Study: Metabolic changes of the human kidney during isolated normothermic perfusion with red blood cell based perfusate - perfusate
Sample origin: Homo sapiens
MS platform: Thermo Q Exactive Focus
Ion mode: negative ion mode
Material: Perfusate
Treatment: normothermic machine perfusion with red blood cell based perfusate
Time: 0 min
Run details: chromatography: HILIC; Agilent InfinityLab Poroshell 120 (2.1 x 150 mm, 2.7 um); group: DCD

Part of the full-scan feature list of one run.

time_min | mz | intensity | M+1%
19.23 | 285.919 | 7.1e4 | -
19.27 | 76.970 | 9.8e4 | -
19.27 | 122.024 | 2.9e4 | -
19.28 | 174.899 | 4.9e4 | -
19.28 | 286.916 | 3.2e4 | -
19.28 | 125.900 | 4.2e4 | -
19.30 | 119.070 | 4.7e4 | -
19.30 | 79.956 | 3.2e4 | -
19.31 | 76.970 | 1.1e5 | -
19.33 | 292.086 | 1.1e5 | -
19.33 | 270.062 | 4.4e4 | -
19.35 | 78.958 | 3.1e4 | -
19.35 | 213.963 | 4.9e4 | -
19.36 | 316.044 | 1.2e5 | -
19.36 | 76.970 | 1.1e5 | -
19.37 | 289.075 | 2.4e5 | -
19.37 | 158.952 | 8.7e4 | -
19.38 | 188.059 | 4.3e4 | -
19.38 | 79.956 | 3.5e4 | -
19.39 | 236.929 | 8.5e4 | -
19.39 | 125.900 | 4.1e4 | -
19.42 | 76.970 | 9.9e4 | -
19.44 | 79.956 | 3.6e4 | -
19.44 | 76.970 | 1.0e5 | -
19.45 | 125.900 | 3.6e4 | -
19.47 | 96.977 | 1.4e5 | -
19.47 | 119.000 | 4.6e4 | -
19.49 | 290.107 | 3.8e4 | -
19.51 | 76.970 | 1.1e5 | -
19.51 | 140.986 | 7.6e4 | -
19.53 | 616.176 | 3.1e4 | -
19.53 | 79.956 | 3.1e4 | -
19.54 | 76.970 | 1.1e5 | -
19.56 | 368.081 | 1.2e5 | -
19.58 | 125.900 | 3.9e4 | -
19.60 | 272.063 | 1.2e5 | -
19.60 | 288.082 | 1.2e5 | -
19.60 | 119.000 | 4.4e4 | -
19.60 | 132.030 | 3.1e4 | -
19.65 | 186.077 | 9.2e4 | -
19.66 | 76.970 | 1.1e5 | -
19.67 | 232.979 | 1.6e5 | -
19.67 | 125.900 | 4.0e4 | -
19.70 | 615.174 | 7.5e4 | -
19.72 | 76.970 | 1.1e5 | -
19.75 | 140.986 | 7.6e4 | -
19.75 | 79.956 | 3.6e4 | -
19.78 | 119.001 | 4.1e4 | -
19.78 | 76.970 | 1.1e5 | -
19.80 | 125.900 | 4.2e4 | -
19.82 | 118.999 | 4.1e4 | -
19.83 | 244.961 | 7.8e4 | -
19.85 | 119.070 | 3.8e4 | -
19.88 | 348.934 | 4.4e4 | -
19.88 | 222.968 | 3.0e4 | -
19.89 | 220.971 | 7.3e4 | -
19.90 | 76.970 | 1.2e5 | -
19.91 | 96.977 | 1.5e5 | -
19.91 | 79.956 | 3.3e4 | -
19.92 | 140.986 | 6.6e4 | -
19.92 | 119.001 | 4.2e4 | -
19.92 | 119.070 | 3.9e4 | -
19.93 | 125.900 | 3.7e4 | -
19.96 | 167.057 | 1.8e5 | -
19.96 | 168.050 | 1.6e5 | -
19.98 | 187.072 | 3.5e4 | -
19.98 | 229.119 | 6.6e4 | -
20.00 | 125.900 | 4.2e4 | -
20.03 | 79.956 | 3.1e4 | -
20.05 | 292.114 | 4.5e4 | -
20.05 | 119.069 | 4.0e4 | -
20.07 | 125.900 | 3.7e4 | -
20.08 | 154.947 | 1.2e5 | -
20.09 | 76.970 | 1.3e5 | -
20.09 | 556.155 | 6.7e4 | -
20.09 | 248.989 | 4.6e4 | -
20.09 | 119.070 | 3.6e4 | -
20.12 | 304.078 | 5.8e4 | -
20.12 | 157.976 | 5.8e4 | -
20.12 | 249.986 | 4.1e4 | -
20.15 | 96.977 | 1.5e5 | -
20.21 | 79.956 | 3.2e4 | -
20.22 | 140.986 | 5.6e4 | -
20.22 | 232.924 | 3.6e4 | -
20.22 | 125.900 | 3.6e4 | -
20.24 | 236.953 | 1.0e5 | -
20.24 | 214.022 | 4.1e4 | -
20.25 | 557.150 | 4.6e4 | -
20.27 | 96.977 | 1.5e5 | -
20.27 | 76.970 | 1.4e5 | -
20.27 | 140.986 | 6.0e4 | -
20.28 | 555.153 | 2.4e5 | -
20.28 | 173.957 | 1.1e5 | -
20.33 | 125.900 | 3.6e4 | -
20.35 | 119.000 | 3.6e4 | -
20.36 | 237.949 | 1.3e5 | -
20.39 | 140.986 | 5.0e4 | -
20.40 | 76.970 | 1.2e5 | -
20.40 | 364.055 | 9.1e4 | -
20.41 | 95.980 | 2.5e5 | -
20.41 | 125.900 | 3.5e4 | -
20.44 | 100.985 | 1.6e5 | -
20.50 | 76.970 | 1.3e5 | -
20.52 | 140.986 | 5.8e4 | -
20.52 | 125.900 | 3.1e4 | -
20.55 | 96.977 | 1.5e5 | -
20.55 | 313.930 | 6.2e4 | -
20.55 | 125.900 | 3.2e4 | -
20.56 | 76.970 | 1.4e5 | -
20.56 | 151.026 | 1.2e5 | -
20.63 | 125.900 | 3.2e4 | -
20.66 | 119.070 | 3.4e4 | -
20.66 | 96.977 | 1.5e5 | -
20.66 | 125.900 | 3.2e4 | -
20.70 | 210.931 | 1.0e5 | -
20.70 | 153.992 | 3.7e4 | -
20.71 | 208.934 | 2.6e5 | -
20.73 | 76.970 | 1.4e5 | -
20.73 | 125.900 | 3.2e4 | -
20.74 | 96.977 | 1.5e5 | -
20.79 | 96.977 | 1.4e5 | -
20.80 | 125.900 | 2.9e4 | -
20.80 | 370.060 | 1.5e5 | -
20.84 | 96.977 | 1.4e5 | -
20.86 | 76.970 | 1.5e5 | -
20.88 | 144.975 | 6.6e4 | -
20.89 | 96.977 | 1.4e5 | -
20.90 | 119.000 | 3.0e4 | -
20.91 | 96.977 | 1.4e5 | -
20.98 | 96.985 | 3.9e4 | -
21.02 | 140.986 | 4.9e4 | -
21.03 | 125.900 | 3.4e4 | -
21.04 | 577.135 | 3.5e4 | -
21.06 | 125.900 | 3.3e4 | -
21.10 | 96.977 | 1.5e5 | -
21.12 | 76.970 | 1.6e5 | -
21.29 | 125.900 | 3.4e4 | -
21.31 | 76.970 | 1.4e5 | -
21.32 | 96.977 | 1.3e5 | -
21.39 | 140.986 | 4.8e4 | -
21.40 | 240.870 | 5.4e4 | -
21.41 | 96.977 | 1.3e5 | -
21.42 | 125.900 | 2.9e4 | -
21.44 | 96.977 | 1.4e5 | -
21.51 | 257.939 | 4.1e4 | -
21.51 | 125.900 | 3.2e4 | -
21.53 | 96.977 | 1.4e5 | -
21.59 | 96.977 | 1.5e5 | -
21.59 | 125.900 | 3.5e4 | -
21.60 | 348.103 | 5.3e4 | -
21.61 | 162.893 | 4.0e4 | -
21.61 | 156.056 | 2.9e4 | -
21.63 | 143.915 | 1.0e5 | -
21.63 | 98.967 | 6.6e4 | -
21.63 | 238.870 | 4.1e4 | -
21.66 | 237.871 | 3.9e4 | -
21.67 | 188.965 | 3.3e4 | -
21.68 | 96.977 | 1.4e5 | -
21.74 | 308.060 | 1.1e5 | 9
21.76 | 216.880 | 2.9e4 | -
21.77 | 76.970 | 1.4e5 | -
21.79 | 174.956 | 6.3e4 | -
21.80 | 234.872 | 3.3e4 | -
21.85 | 96.977 | 1.3e5 | -
21.86 | 316.890 | 5.5e4 | -
21.86 | 324.052 | 6.1e4 | -
21.86 | 468.029 | 5.4e4 | -
21.87 | 297.152 | 3.0e4 | -
21.88 | 174.956 | 5.8e4 | -
21.90 | 174.956 | 5.2e4 | -
21.96 | 96.977 | 1.3e5 | -
21.98 | 174.956 | 5.0e4 | -
22.00 | 140.986 | 4.4e4 | -
22.01 | 174.956 | 3.7e4 | -
22.04 | 96.977 | 1.3e5 | -
22.04 | 404.014 | 6.1e4 | -
22.05 | 174.955 | 3.7e4 | -
22.05 | 125.900 | 3.0e4 | -
22.06 | 96.977 | 1.3e5 | -
22.09 | 174.956 | 3.3e4 | -
22.10 | 336.898 | 5.8e4 | -
22.11 | 125.900 | 3.0e4 | -
22.12 | 96.977 | 1.3e5 | -
22.15 | 118.927 | 7.3e4 | -
22.15 | 96.977 | 1.2e5 | -
22.17 | 248.080 | 4.6e4 | -
22.17 | 140.986 | 4.2e4 | -
22.18 | 96.977 | 1.2e5 | -
22.19 | 176.983 | 8.7e4 | -
22.21 | 140.986 | 4.9e4 | -
22.22 | 171.831 | 4.3e4 | -
22.25 | 140.986 | 4.6e4 | -
22.25 | 196.853 | 4.1e4 | -
22.25 | 163.008 | 3.4e4 | -
22.25 | 131.061 | 3.9e4 | -
22.26 | 134.973 | 8.4e4 | -
22.27 | 96.977 | 1.2e5 | -
22.30 | 96.977 | 1.2e5 | -
22.31 | 199.170 | 7.5e4 | -
22.32 | 145.077 | 9.9e4 | 10
